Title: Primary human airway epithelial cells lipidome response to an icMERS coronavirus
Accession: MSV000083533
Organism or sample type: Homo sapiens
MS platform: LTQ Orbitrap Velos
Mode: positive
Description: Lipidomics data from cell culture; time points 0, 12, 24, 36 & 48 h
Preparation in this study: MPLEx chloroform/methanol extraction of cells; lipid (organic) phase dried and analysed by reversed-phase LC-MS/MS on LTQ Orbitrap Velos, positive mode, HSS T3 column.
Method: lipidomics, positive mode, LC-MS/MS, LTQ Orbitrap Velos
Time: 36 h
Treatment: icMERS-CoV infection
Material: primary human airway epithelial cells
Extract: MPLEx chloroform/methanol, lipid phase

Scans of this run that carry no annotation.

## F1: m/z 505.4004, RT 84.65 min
DOMINANT [> 60 %]: m/z 487.433
MAJOR [25–60 %]: m/z 445.227 488.476
MINOR [5–25 %]: m/z 447.404 283.083 421.135 497.071 281.118 462.406 459.427 417.158 461.384 393.432 416.126 469.269 151.142 496.342 355.222 341.369 365.186 282.174 373.147

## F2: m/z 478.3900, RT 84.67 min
DOMINANT [> 60 %]: m/z 419.852
MAJOR [25–60 %]: m/z 322.915 360.839
MINOR [5–25 %]: m/z 304.903 418.856
TRACE [≤ 5 %]: m/z 437.862 263.901 167.993 436.852 394.845

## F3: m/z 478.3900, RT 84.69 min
DOMINANT [> 60 %]: m/z 460.402
MAJOR [25–60 %]: m/z 418.488 461.400 419.394
MINOR [5–25 %]: m/z 420.191 433.483 443.336 435.687 447.676 404.476 360.836 391.326 394.084 337.416 436.804 468.665 421.040 462.350 442.458 364.441 393.337 378.287

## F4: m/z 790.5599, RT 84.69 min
DOMINANT [> 60 %]: m/z 184.073
MINOR [5–25 %]: m/z 185.077 186.078
TRACE [≤ 5 %]: m/z 534.594 125.000 121.029 167.979 441.238

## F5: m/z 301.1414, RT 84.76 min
DOMINANT [> 60 %]: m/z 240.267 283.239
MAJOR [25–60 %]: m/z 241.151 245.256
MINOR [5–25 %]: m/z 284.277 227.203 183.144 217.196 225.200 218.109 228.177 258.094 242.244 255.259 187.117 223.130 268.139 198.189 199.136 168.195 265.046 215.196

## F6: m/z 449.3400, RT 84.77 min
DOMINANT [> 60 %]: m/z 431.279 389.159
MAJOR [25–60 %]: m/z 291.272 290.188 141.054 432.200 289.194 142.131 391.273 407.170
MINOR [5–25 %]: m/z 309.302 375.319 390.260 361.340 365.189 405.857 364.309 374.125 403.302 331.258 433.286 415.365

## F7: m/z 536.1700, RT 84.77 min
DOMINANT [> 60 %]: m/z 299.062
MAJOR [25–60 %]: m/z 281.051 415.037 476.871 149.045
MINOR [5–25 %]: m/z 417.857 359.029 167.056 344.977 223.064 320.920 221.085 503.108 341.018 451.863 239.095
TRACE [≤ 5 %]: m/z 358.844 322.916 434.861 302.909 477.873 297.082

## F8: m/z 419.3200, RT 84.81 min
DOMINANT [> 60 %]: m/z 360.839
MINOR [5–25 %]: m/z 149.023 117.070
TRACE [≤ 5 %]: m/z 378.849 359.845 335.831 263.902

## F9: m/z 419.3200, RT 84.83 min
DOMINANT [> 60 %]: m/z 275.202 127.100
MAJOR [25–60 %]: m/z 401.314 293.278 359.224
MINOR [5–25 %]: m/z 361.148 148.992 402.236 297.224 85.111 221.056 289.245 377.101 360.126 193.135 117.074 384.256
TRACE [≤ 5 %]: m/z 344.686 375.187 410.894 261.242 362.037

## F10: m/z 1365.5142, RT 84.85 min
DOMINANT [> 60 %]: m/z 1347.655 1348.709
MAJOR [25–60 %]: m/z 1193.846 1307.327 1178.479 394.361 621.954 857.725 870.078 1095.270
MINOR [5–25 %]: m/z 1280.439 786.622 782.691 1169.560 1220.429 819.751 806.724 559.523 1152.492 1306.013 1277.597 1168.510

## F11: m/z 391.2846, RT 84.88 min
DOMINANT [> 60 %]: m/z 279.151 149.036
MAJOR [25–60 %]: m/z 113.085
MINOR [5–25 %]: m/z 261.018 166.994 71.080 373.270
TRACE [≤ 5 %]: m/z 331.061 280.003

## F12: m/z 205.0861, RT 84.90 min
DOMINANT [> 60 %]: m/z 149.131 107.086 187.108 163.110
